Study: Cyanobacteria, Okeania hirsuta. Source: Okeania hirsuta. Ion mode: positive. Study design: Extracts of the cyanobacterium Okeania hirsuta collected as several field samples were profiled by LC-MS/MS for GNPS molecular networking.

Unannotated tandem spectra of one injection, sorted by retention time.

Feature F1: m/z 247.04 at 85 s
223.890, 100%
241.306, 35%
223.210, 10%
240.227, 5%
203.135, 3%

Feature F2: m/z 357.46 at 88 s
254.160, 100%
255.268, 12%
298.058, 12%
286.224, 9%
225.067, 9%
268.087, 6%
224.140, 5%
242.090, 5%
341.991, 5%
239.169, 5%
223.170, 4%
156.061, 4%
198.127, 3%
293.192, 3%
267.315, 3%
212.101, 3%
339.226, 3%
261.218, 2%
129.885, 2%
299.230, 2%
237.124, 2%
222.050, 2%

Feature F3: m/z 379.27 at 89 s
347.150, 100%
361.184, 63%
335.195, 20%
265.874, 13%
317.175, 7%
222.090, 7%
216.949, 7%
218.045, 4%
184.066, 4%
362.994, 3%
248.099, 3%
350.805, 2%

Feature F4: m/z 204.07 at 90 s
144.913, 100%
84.974, 61%
186.096, 21%
157.964, 18%
176.034, 12%
59.996, 12%
190.067, 11%
129.925, 11%
137.136, 9%
182.840, 9%
201.048, 9%
180.887, 7%
195.004, 6%
199.064, 6%
189.098, 6%
174.924, 5%
161.108, 5%
196.819, 5%
126.962, 5%
143.942, 5%
148.083, 4%
128.019, 3%

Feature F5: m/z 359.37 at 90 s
256.153, 100%
254.219, 46%
255.207, 35%
300.068, 17%
288.249, 15%
226.279, 10%
270.172, 10%
225.205, 8%
227.116, 8%
344.023, 7%
341.099, 7%
224.198, 7%
244.150, 6%
257.203, 5%
297.953, 5%
241.198, 5%
269.140, 4%
295.254, 4%
298.932, 4%
287.138, 4%
155.997, 3%
263.288, 3%

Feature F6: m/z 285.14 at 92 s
270.020, 100%
266.983, 55%
226.111, 48%
197.102, 28%
261.895, 26%
241.072, 24%
279.216, 13%
261.254, 5%
271.213, 5%
196.092, 5%
273.178, 5%
256.822, 4%
239.175, 4%
277.919, 3%
252.963, 3%

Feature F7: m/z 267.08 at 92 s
243.764, 100%
249.044, 69%
203.052, 68%
242.985, 26%
256.739, 9%
174.978, 7%
238.781, 4%
219.834, 4%
220.999, 4%
255.073, 4%
244.805, 4%
264.917, 3%
234.153, 3%
182.041, 3%
200.919, 2%
255.994, 2%
203.798, 2%
216.085, 2%
204.761, 2%

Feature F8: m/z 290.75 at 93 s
258.082, 100%
223.886, 90%
273.103, 86%
158.970, 78%
260.184, 65%
262.314, 45%
267.703, 40%
281.339, 40%
272.123, 35%
210.065, 30%
252.957, 25%
274.149, 25%
276.069, 23%
269.176, 21%
241.764, 21%
282.264, 19%
277.077, 17%
209.098, 16%
244.768, 14%
259.168, 14%
239.879, 14%
263.138, 12%

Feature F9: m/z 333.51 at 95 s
230.060, 100%
274.209, 89%
300.089, 74%
303.206, 73%
318.034, 48%
186.024, 29%
265.013, 29%
256.079, 18%
315.153, 17%
319.078, 15%
255.064, 14%
304.258, 14%
285.247, 13%
226.894, 13%
287.222, 13%
301.075, 11%
230.981, 11%
269.276, 11%
282.085, 9%
271.247, 8%
275.227, 7%
212.147, 7%

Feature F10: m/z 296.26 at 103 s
264.123, 100%
286.723, 28%
277.996, 15%
232.069, 15%
272.992, 10%
282.008, 10%
266.067, 10%
265.190, 9%
279.056, 6%
287.710, 5%
220.006, 5%
236.136, 5%
280.025, 5%
263.078, 5%
199.975, 3%
246.157, 3%
218.129, 3%
249.054, 3%
214.084, 3%
190.004, 2%

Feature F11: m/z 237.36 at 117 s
220.049, 100%
219.058, 42%
178.063, 12%
184.072, 10%
183.020, 7%
182.011, 6%
155.951, 5%
202.101, 5%
200.034, 5%
153.958, 4%
158.025, 4%
201.108, 4%
159.978, 3%
164.019, 3%
176.887, 3%
158.934, 3%
145.873, 2%
140.977, 2%

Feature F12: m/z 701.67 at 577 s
683.761, 100%
588.537, 82%
684.772, 56%
475.420, 56%
589.618, 31%
457.529, 25%
570.676, 21%
362.295, 20%
476.559, 12%
493.131, 9%
380.394, 8%
587.906, 8%
494.419, 7%
590.572, 6%
571.593, 5%
344.231, 4%
606.560, 4%
685.741, 3%
699.544, 3%
659.698, 3%
647.640, 2%

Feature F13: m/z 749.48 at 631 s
439.274, 100%
277.095, 49%
437.250, 41%
495.292, 37%
651.418, 17%
440.219, 13%
438.496, 12%
679.349, 11%
496.501, 6%
657.474, 6%
652.458, 6%
278.182, 5%
731.580, 3%
397.184, 3%
680.498, 2%

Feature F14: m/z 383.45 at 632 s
334.128, 100%
302.301, 83%
228.000, 70%
374.318, 35%
293.212, 23%
275.171, 5%
337.064, 3%
365.318, 2%
253.079, 2%
294.222, 2%

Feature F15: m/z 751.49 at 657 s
439.250, 100%
277.294, 48%
497.311, 45%
437.299, 41%
651.458, 18%
440.368, 11%
438.419, 10%
659.498, 9%
498.441, 8%
733.500, 6%
652.350, 5%
278.276, 5%
660.602, 2%
397.328, 2%

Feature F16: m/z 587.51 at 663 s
277.202, 100%
275.031, 59%
489.300, 41%
517.349, 25%
495.336, 14%
278.216, 8%
276.241, 7%
569.346, 6%
490.379, 5%
518.401, 5%
333.230, 4%
496.403, 4%
335.292, 4%
570.472, 2%

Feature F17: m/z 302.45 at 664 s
293.291, 100%
253.035, 33%
275.247, 4%
259.281, 4%
258.234, 3%
267.235, 2%
243.967, 2%

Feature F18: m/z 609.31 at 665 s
357.314, 100%
511.289, 35%
358.295, 19%
591.381, 19%
355.173, 11%
512.366, 9%
299.133, 8%
277.272, 7%
373.184, 7%
517.428, 6%
275.170, 6%
539.295, 6%
285.146, 4%
287.066, 4%
257.220, 4%
592.506, 3%
229.033, 3%
415.337, 2%

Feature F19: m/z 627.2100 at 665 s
317.093, 100%
355.221, 48%
373.058, 44%
529.077, 21%
318.184, 9%
535.148, 9%
528.393, 7%
275.113, 6%
375.235, 6%
527.254, 5%
372.455, 4%
251.033, 4%
214.949, 4%
264.709, 3%
609.202, 3%
320.898, 3%
257.064, 2%
227.081, 2%

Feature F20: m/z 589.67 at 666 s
277.067, 100%
491.255, 86%
279.144, 59%
278.081, 50%
519.378, 33%
276.141, 32%
275.200, 32%
497.398, 30%
329.161, 29%
427.124, 27%
490.494, 24%
409.376, 20%
496.778, 17%
399.109, 16%
571.430, 14%
478.971, 11%
570.756, 9%
473.183, 8%
518.393, 7%
395.049, 7%
350.899, 7%
352.098, 6%

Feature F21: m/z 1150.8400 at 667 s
867.261, 100%
585.828, 43%
1035.620, 22%
605.589, 18%
1088.374, 18%
604.461, 16%
1014.764, 8%
584.782, 6%
607.714, 5%
1132.691, 5%

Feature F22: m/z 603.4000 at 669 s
505.162, 100%
348.724, 88%
366.068, 84%
368.409, 66%
351.311, 64%
293.123, 57%
366.838, 38%
409.284, 24%
585.204, 21%
506.328, 19%
511.353, 18%
347.277, 15%
533.216, 13%
364.657, 12%
352.353, 11%
347.884, 11%
331.223, 11%
294.167, 7%
534.328, 7%
296.858, 7%
384.344, 7%
311.768, 5%

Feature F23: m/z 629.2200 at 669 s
319.117, 100%
357.299, 77%
375.166, 74%
531.088, 36%
316.988, 31%
374.124, 29%
356.285, 21%
530.200, 19%
277.158, 15%
320.079, 14%
355.146, 12%
373.087, 12%
537.136, 11%
377.204, 10%
253.125, 8%
216.896, 7%
611.036, 6%
259.022, 6%
229.024, 5%
529.110, 5%
240.953, 4%
275.076, 4%

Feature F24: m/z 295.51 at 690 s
277.101, 100%
286.318, 30%
158.875, 26%
226.918, 12%
281.298, 9%
229.959, 8%
273.077, 7%
148.987, 7%
207.235, 6%
249.123, 6%
259.268, 5%
91.014, 4%
202.006, 4%
191.220, 4%
200.866, 4%
121.133, 3%
175.194, 3%
287.032, 3%
129.999, 3%
173.993, 3%
141.081, 3%
124.983, 3%

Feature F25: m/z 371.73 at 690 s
355.193, 100%
353.794, 68%
362.267, 48%
347.783, 42%
320.306, 41%
324.980, 35%
259.280, 30%
186.878, 26%
328.341, 26%
199.185, 20%
312.001, 20%
155.913, 19%
363.082, 18%
251.008, 18%
173.224, 17%
366.038, 17%
111.031, 14%
246.935, 13%
200.799, 13%
349.091, 11%
302.195, 11%
146.828, 11%

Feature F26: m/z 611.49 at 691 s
359.214, 100%
511.224, 36%
360.390, 17%
593.418, 14%
277.107, 12%
275.130, 9%
375.276, 9%
512.458, 8%
519.441, 8%
357.336, 7%
299.115, 6%
594.498, 4%
257.299, 3%
229.086, 3%
417.366, 3%
553.267, 3%

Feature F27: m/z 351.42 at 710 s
333.185, 100%
235.178, 38%
281.195, 37%
253.195, 21%
334.194, 15%
315.343, 6%
180.166, 4%
270.338, 4%
282.216, 4%
341.850, 3%
235.957, 3%
327.847, 2%
269.013, 2%

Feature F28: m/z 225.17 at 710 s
207.166, 100%
179.002, 46%
197.057, 41%
121.163, 13%
137.095, 13%
219.827, 11%
140.892, 8%
182.888, 5%
168.151, 4%
144.881, 4%
180.961, 3%

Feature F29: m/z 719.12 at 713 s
391.030, 100%
275.155, 26%
390.348, 18%
373.084, 10%
355.299, 8%
701.141, 4%
389.240, 2%
319.039, 2%

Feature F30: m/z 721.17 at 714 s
393.052, 100%
392.118, 56%
391.096, 52%
277.130, 25%
275.135, 19%
276.112, 10%
375.277, 10%
357.217, 7%
356.413, 7%
374.086, 6%
702.986, 6%
372.986, 5%
355.131, 4%
701.956, 4%
293.930, 2%
321.117, 2%

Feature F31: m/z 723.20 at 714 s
395.093, 100%
373.243, 81%
394.197, 74%
393.190, 55%
279.114, 32%
278.090, 14%
276.949, 14%
377.127, 10%
376.311, 10%
359.206, 9%
703.966, 6%
358.320, 5%
375.138, 4%
392.305, 4%
705.118, 4%
296.059, 3%
257.245, 3%
261.048, 2%

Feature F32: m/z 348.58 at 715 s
339.403, 100%
290.026, 30%
293.162, 18%
281.134, 15%
275.287, 13%
290.681, 13%
281.805, 5%
321.392, 4%
276.243, 3%
294.106, 2%

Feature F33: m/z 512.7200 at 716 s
348.162, 100%
293.179, 94%
275.165, 74%
212.905, 32%
310.926, 26%
348.796, 25%
494.291, 24%
367.291, 19%
339.314, 18%
195.020, 16%
349.714, 8%
239.158, 8%
495.243, 7%
463.902, 7%
294.139, 6%
256.856, 6%
485.225, 6%
482.853, 6%
445.507, 6%
435.735, 5%
483.919, 5%
434.733, 5%

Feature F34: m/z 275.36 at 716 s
257.218, 100%
239.125, 39%
133.011, 28%
159.124, 27%
144.923, 25%
147.151, 24%
173.123, 20%
229.186, 20%
161.061, 18%
119.042, 12%
183.009, 12%
171.102, 12%
247.123, 11%
105.015, 11%
157.004, 10%
131.030, 10%
175.032, 10%
186.993, 9%
169.183, 7%
197.192, 7%
201.099, 7%
148.995, 6%

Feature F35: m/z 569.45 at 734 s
499.364, 100%
471.250, 96%
441.231, 58%
409.391, 45%
500.347, 24%
451.355, 21%
472.409, 17%
509.255, 17%
442.408, 13%
410.446, 13%
450.050, 8%
277.131, 8%
551.295, 6%
335.300, 4%
408.744, 4%
275.282, 3%
375.222, 3%
452.362, 3%
339.213, 3%
477.296, 3%
256.996, 3%
407.256, 2%

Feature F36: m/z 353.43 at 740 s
335.280, 100%
235.107, 57%
253.212, 21%
317.092, 7%
336.191, 6%
343.706, 2%

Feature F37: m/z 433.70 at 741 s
415.223, 100%
375.314, 35%
397.050, 25%
387.285, 24%
416.193, 16%
410.941, 16%
398.467, 14%
350.358, 13%
394.897, 13%
234.101, 12%
319.055, 12%
269.867, 11%
307.283, 10%
418.447, 9%
346.295, 7%
326.360, 7%
366.443, 7%
429.434, 7%
417.439, 6%
341.394, 6%
431.476, 6%
405.067, 5%

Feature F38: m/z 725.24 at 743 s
395.002, 100%
393.989, 52%
393.081, 46%
277.113, 38%
377.223, 23%
275.149, 22%
376.293, 21%
359.350, 20%
707.164, 17%
276.041, 16%
706.294, 15%
375.313, 12%
358.417, 11%
357.245, 11%
392.463, 10%
606.822, 9%
687.950, 7%
689.130, 6%
605.877, 5%
293.264, 5%
294.044, 3%
589.130, 2%

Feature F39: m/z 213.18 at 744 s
194.991, 100%
144.901, 25%
198.942, 22%
177.213, 20%
159.054, 19%
122.053, 14%
137.135, 13%
167.018, 13%
171.136, 13%
95.111, 12%
139.078, 11%
126.857, 9%
169.087, 9%
157.127, 6%
172.138, 5%
80.925, 4%
174.950, 4%

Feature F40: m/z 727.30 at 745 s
375.296, 100%
397.027, 76%
396.130, 37%
395.044, 26%
279.153, 24%
378.394, 15%
379.319, 13%
361.280, 10%
707.571, 8%
377.397, 8%
278.063, 8%
276.996, 8%
607.732, 8%
360.062, 7%
608.906, 7%
709.235, 7%
358.986, 5%
708.489, 5%
690.168, 5%
691.061, 4%
257.245, 4%
296.157, 4%

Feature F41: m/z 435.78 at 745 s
426.873, 100%
345.683, 78%
399.260, 65%
400.256, 59%
426.107, 57%
363.318, 53%
412.047, 48%
406.138, 47%
367.111, 46%
396.986, 43%
332.065, 40%
391.876, 40%
414.853, 37%
375.271, 37%
423.336, 36%
285.228, 35%
429.450, 34%
433.085, 33%
254.790, 31%
328.395, 28%
297.984, 28%
351.744, 27%

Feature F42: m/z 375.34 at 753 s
357.163, 100%
305.163, 59%
259.085, 39%
277.206, 34%
358.205, 13%
334.221, 7%
339.321, 5%
260.159, 4%
287.208, 3%
207.188, 3%
329.018, 2%
306.169, 2%

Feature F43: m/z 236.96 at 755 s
180.876, 100%
209.052, 74%
165.037, 55%
211.134, 40%
149.093, 21%
166.181, 21%
156.985, 20%
138.970, 15%
204.969, 12%
222.095, 11%
183.028, 10%
177.228, 7%
219.233, 7%
202.947, 6%

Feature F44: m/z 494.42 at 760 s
430.358, 100%
458.409, 73%
466.499, 35%
412.276, 27%
476.190, 26%
440.391, 23%
477.286, 16%
448.322, 15%
431.387, 14%
462.263, 14%
276.262, 14%
295.148, 13%
378.707, 13%
413.487, 10%
459.367, 9%
434.088, 9%
214.060, 9%
236.107, 8%
449.318, 7%
423.289, 7%
374.352, 6%
438.323, 6%

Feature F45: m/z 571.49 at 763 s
471.257, 100%
441.265, 71%
411.274, 56%
453.401, 24%
472.439, 18%
511.389, 15%
452.501, 12%
412.423, 8%
553.437, 8%
337.223, 7%
442.334, 7%
277.148, 6%
454.351, 5%
512.231, 5%
554.452, 3%
541.897, 3%
275.297, 3%
524.808, 2%

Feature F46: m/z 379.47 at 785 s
361.149, 100%
309.161, 69%
263.039, 51%
281.238, 26%
362.402, 16%
310.160, 7%
294.197, 7%
343.145, 6%
359.867, 5%
263.824, 4%
350.333, 4%
282.252, 4%
377.254, 2%
293.294, 2%

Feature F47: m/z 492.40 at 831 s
428.253, 100%
460.311, 83%
456.320, 63%
410.374, 43%
474.194, 41%
438.428, 30%
429.359, 28%
446.356, 28%
378.209, 27%
274.286, 25%
464.325, 23%
457.239, 22%
461.479, 16%
424.194, 15%
293.200, 12%
330.363, 11%
288.992, 10%
377.124, 9%
411.387, 9%
439.283, 8%
336.257, 8%
400.457, 8%

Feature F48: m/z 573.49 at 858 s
270.922, 100%
345.160, 30%
198.955, 11%
555.371, 6%
272.115, 4%
253.043, 4%
228.976, 4%
553.215, 3%
289.060, 3%
554.594, 3%
346.101, 2%
211.015, 2%
556.325, 2%

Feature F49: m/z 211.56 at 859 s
165.065, 100%
193.130, 66%
151.022, 46%
155.031, 44%
140.995, 35%
123.074, 30%
170.020, 30%
95.082, 25%
182.815, 22%
108.950, 19%
184.076, 18%
137.097, 18%
139.105, 17%
169.186, 16%
197.159, 15%
82.983, 12%
200.929, 7%
194.179, 4%
127.067, 4%
113.140, 3%

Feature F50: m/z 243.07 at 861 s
215.199, 100%
187.029, 39%
204.805, 32%
226.212, 18%
159.023, 15%
155.035, 10%
145.918, 10%
169.212, 9%
188.999, 5%
173.136, 4%
216.060, 4%

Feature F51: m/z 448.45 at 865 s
320.185, 100%
321.161, 17%
412.324, 16%
413.342, 3%
430.347, 2%
439.116, 2%

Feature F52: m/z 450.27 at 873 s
386.364, 100%
414.244, 53%
432.231, 41%
335.101, 35%
422.279, 32%
387.407, 30%
404.341, 27%
396.290, 16%
336.230, 14%
368.261, 14%
352.242, 10%
322.072, 9%
415.447, 8%
288.317, 8%
204.072, 7%
314.392, 7%
205.103, 7%
433.417, 6%
357.242, 6%
222.147, 4%
232.231, 4%
397.175, 4%

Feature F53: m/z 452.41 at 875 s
386.256, 100%
414.320, 60%
424.325, 48%
337.271, 45%
406.064, 39%
434.295, 27%
415.461, 22%
387.438, 20%
368.321, 18%
435.378, 17%
396.359, 16%
388.421, 12%
439.993, 10%
369.206, 9%
338.247, 8%
420.323, 8%
204.082, 7%
407.025, 7%
425.413, 7%
442.752, 6%
188.021, 5%
266.333, 5%

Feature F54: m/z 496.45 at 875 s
478.366, 100%
381.216, 53%
432.305, 48%
460.395, 43%
294.070, 30%
450.135, 22%
479.327, 18%
414.402, 16%
338.216, 13%
442.258, 13%
382.345, 13%
468.561, 12%
433.399, 12%
461.383, 9%
205.086, 9%
440.674, 8%
467.924, 7%
339.189, 7%
443.389, 7%
278.145, 6%
458.393, 6%
464.440, 6%

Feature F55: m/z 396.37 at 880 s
199.886, 100%
218.096, 92%
164.058, 85%
350.114, 57%
342.164, 52%
200.960, 46%
183.059, 43%
378.316, 37%
182.098, 31%
360.147, 23%
155.018, 20%
172.041, 17%
160.973, 16%
208.187, 16%
196.132, 14%
147.048, 13%
179.137, 10%
324.302, 10%
206.214, 8%
164.953, 7%
135.971, 6%
119.057, 6%

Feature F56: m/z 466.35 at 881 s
338.193, 100%
339.177, 14%
337.398, 12%
400.371, 5%
428.259, 4%
336.085, 4%
448.300, 3%
438.303, 3%
351.181, 2%

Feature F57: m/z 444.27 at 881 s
426.247, 100%
408.225, 14%
424.781, 8%
189.171, 6%
207.157, 6%
407.140, 4%
388.378, 4%
201.989, 3%
390.120, 3%
220.147, 2%

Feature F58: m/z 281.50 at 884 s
224.155, 100%
252.289, 71%
250.232, 62%
239.201, 41%
267.122, 39%
253.276, 33%
212.038, 29%
238.272, 27%
150.927, 27%
251.235, 25%
211.129, 21%
185.052, 19%
265.954, 18%
184.229, 17%
265.252, 17%
225.083, 16%
198.970, 15%
186.130, 13%
212.935, 13%
210.097, 13%
263.151, 13%
172.026, 12%

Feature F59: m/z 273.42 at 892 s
215.238, 100%
175.063, 84%
214.112, 55%
255.203, 35%
200.190, 24%
218.249, 18%
245.264, 13%
196.188, 12%
258.285, 11%
179.195, 9%
195.039, 8%
244.147, 8%
206.183, 8%
189.083, 7%
199.190, 7%
243.165, 6%
158.187, 5%
188.220, 5%
241.191, 5%
242.087, 5%
197.224, 5%
202.173, 5%

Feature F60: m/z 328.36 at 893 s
175.138, 100%
292.242, 100%
274.338, 89%
201.016, 86%
159.076, 86%
264.213, 79%
173.049, 72%
132.969, 70%
310.143, 59%
304.776, 37%
145.086, 37%
118.942, 33%
130.984, 33%
183.115, 32%
106.990, 32%
147.126, 28%
258.147, 26%
219.014, 24%
120.940, 24%
104.866, 23%
196.025, 20%
296.009, 20%
